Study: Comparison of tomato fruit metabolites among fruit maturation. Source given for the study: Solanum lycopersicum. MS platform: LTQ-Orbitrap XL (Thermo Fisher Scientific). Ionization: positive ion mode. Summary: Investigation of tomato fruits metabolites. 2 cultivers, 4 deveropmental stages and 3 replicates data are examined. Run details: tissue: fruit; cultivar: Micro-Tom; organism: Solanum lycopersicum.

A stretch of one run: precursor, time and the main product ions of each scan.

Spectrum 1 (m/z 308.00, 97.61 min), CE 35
306.20 100

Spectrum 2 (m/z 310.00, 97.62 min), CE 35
268.73 100
281.73 45
289.81 15
291.77 13

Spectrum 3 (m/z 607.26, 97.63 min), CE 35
606.86 100

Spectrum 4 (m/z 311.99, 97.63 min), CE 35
309.97 100
257.96 56
292.75 27

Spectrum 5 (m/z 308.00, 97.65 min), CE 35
265.76 100
280.92 23
290.00 18
290.80 16
281.89 6

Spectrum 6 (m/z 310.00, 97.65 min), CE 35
289.78 100
289.10 70
282.82 50
291.75 33
284.00 29
281.71 25
272.77 15
277.35 11

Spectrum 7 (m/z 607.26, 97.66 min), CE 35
606.88 100

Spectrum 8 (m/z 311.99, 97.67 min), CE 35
294.79 100
283.82 65
294.08 33
265.33 23

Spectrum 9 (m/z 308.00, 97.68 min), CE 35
290.75 100
272.75 20
281.79 17

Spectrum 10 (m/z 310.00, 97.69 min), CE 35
287.06 100
269.03 34

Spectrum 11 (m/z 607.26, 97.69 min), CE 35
606.85 100

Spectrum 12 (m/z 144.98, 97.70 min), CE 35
144.45 100
145.46 4

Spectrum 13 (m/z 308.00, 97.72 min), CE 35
279.80 100
289.90 39
287.69 39
290.98 32

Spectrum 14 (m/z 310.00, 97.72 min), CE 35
281.70 100
300.88 98
307.85 94
292.13 80

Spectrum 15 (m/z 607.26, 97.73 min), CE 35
606.88 100

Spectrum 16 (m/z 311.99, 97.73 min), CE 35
293.72 100

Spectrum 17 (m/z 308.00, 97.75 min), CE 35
307.60 100
279.74 1

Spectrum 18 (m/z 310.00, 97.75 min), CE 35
291.92 100
267.71 84
281.70 48

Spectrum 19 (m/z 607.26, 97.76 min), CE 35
606.90 100

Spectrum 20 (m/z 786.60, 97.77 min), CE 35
740.25 100
767.58 74
768.62 65
502.12 62
750.57 61

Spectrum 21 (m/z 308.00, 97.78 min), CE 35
265.71 100
284.83 17
279.86 10

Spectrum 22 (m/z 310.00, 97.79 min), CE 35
291.91 100
281.78 71
289.71 68
292.96 24
281.14 20

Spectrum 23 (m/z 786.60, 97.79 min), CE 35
739.91 100

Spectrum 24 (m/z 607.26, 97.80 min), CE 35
606.81 100

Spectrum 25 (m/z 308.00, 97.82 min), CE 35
279.77 100
289.78 46

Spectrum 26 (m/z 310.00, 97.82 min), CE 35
291.73 100
288.87 39

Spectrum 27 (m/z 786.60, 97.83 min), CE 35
524.01 100
740.32 90

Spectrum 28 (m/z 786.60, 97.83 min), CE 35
602.01 100
741.14 90
767.22 87

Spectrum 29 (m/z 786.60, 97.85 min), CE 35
601.12 100
502.10 13
768.06 13

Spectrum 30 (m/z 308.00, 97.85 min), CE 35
287.01 100
287.83 6
281.73 6

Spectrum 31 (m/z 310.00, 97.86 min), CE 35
289.04 100
279.88 53
267.76 48
301.90 19
299.76 15
289.78 14
287.36 13
297.71 8
301.21 7
172.19 4

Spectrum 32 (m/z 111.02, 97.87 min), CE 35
110.53 100

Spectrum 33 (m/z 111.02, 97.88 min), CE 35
110.54 100

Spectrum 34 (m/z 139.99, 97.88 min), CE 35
139.46 100
140.41 2

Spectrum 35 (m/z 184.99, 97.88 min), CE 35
144.84 100

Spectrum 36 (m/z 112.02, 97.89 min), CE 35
111.55 100

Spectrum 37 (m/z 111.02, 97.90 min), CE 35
110.48 100

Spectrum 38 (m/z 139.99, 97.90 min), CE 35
139.52 100

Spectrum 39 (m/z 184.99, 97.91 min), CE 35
184.48 100

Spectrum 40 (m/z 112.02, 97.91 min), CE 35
111.49 100

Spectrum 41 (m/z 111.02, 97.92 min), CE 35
110.53 100

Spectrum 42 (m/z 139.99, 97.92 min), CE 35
139.52 100
140.41 2

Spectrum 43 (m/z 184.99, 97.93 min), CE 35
184.46 100

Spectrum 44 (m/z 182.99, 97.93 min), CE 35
182.45 100

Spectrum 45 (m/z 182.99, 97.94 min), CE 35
182.41 100

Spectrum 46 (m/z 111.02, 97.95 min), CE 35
110.52 100
111.19 2

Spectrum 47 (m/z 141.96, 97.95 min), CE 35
141.63 100

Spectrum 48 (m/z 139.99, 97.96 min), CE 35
139.52 100

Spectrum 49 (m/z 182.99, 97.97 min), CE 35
182.44 100

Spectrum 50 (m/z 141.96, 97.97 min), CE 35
141.55 100

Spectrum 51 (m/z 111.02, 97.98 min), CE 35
110.55 100

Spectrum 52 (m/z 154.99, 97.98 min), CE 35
141.83 100

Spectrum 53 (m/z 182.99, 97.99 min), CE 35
175.16 100

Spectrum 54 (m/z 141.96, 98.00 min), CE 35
141.52 100

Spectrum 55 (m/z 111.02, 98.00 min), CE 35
110.54 100

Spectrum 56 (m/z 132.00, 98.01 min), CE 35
131.63 100

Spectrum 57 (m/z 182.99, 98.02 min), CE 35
182.45 100

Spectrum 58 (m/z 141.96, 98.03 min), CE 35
141.58 100

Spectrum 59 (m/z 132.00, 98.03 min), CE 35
131.61 100

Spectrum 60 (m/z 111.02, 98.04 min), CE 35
110.51 100

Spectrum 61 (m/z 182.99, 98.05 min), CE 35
182.41 100

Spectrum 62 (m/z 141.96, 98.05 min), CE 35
141.61 100

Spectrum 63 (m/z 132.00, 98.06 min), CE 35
119.16 100

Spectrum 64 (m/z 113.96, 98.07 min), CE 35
55.09 100

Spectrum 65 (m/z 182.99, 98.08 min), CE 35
182.44 100

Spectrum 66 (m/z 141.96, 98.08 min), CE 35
141.56 100

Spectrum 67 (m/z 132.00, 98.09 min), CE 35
131.62 100

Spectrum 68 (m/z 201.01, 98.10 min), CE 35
200.45 100

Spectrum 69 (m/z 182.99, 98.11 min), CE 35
182.50 100

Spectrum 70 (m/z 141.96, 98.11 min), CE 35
141.60 100
129.93 1

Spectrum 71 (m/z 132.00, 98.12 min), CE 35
131.59 100

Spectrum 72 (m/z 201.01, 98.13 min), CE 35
200.44 100

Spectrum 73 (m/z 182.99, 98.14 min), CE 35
179.82 100

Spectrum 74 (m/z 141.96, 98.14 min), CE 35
141.60 100

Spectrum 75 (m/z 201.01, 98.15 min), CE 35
198.79 100
180.16 62
178.87 15

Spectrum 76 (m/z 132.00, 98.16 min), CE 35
131.62 100

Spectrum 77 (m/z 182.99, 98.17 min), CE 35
174.17 100

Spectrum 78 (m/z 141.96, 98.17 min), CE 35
141.59 100

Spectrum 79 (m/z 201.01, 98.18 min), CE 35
187.78 100

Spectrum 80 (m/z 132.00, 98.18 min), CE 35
131.61 100

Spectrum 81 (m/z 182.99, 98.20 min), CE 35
158.80 100

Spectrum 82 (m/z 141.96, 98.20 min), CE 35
141.58 100

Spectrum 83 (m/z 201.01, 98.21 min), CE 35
200.42 100

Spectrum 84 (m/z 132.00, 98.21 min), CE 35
131.63 100

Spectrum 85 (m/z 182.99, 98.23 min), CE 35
182.47 100

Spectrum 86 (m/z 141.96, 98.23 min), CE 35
141.60 100
133.03 1

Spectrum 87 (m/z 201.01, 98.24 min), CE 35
182.87 100
152.13 72

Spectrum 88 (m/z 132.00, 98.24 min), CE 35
131.53 100

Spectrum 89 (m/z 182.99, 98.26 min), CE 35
182.43 100

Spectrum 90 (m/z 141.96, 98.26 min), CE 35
141.58 100

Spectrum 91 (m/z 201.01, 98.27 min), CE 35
182.89 100
191.23 69
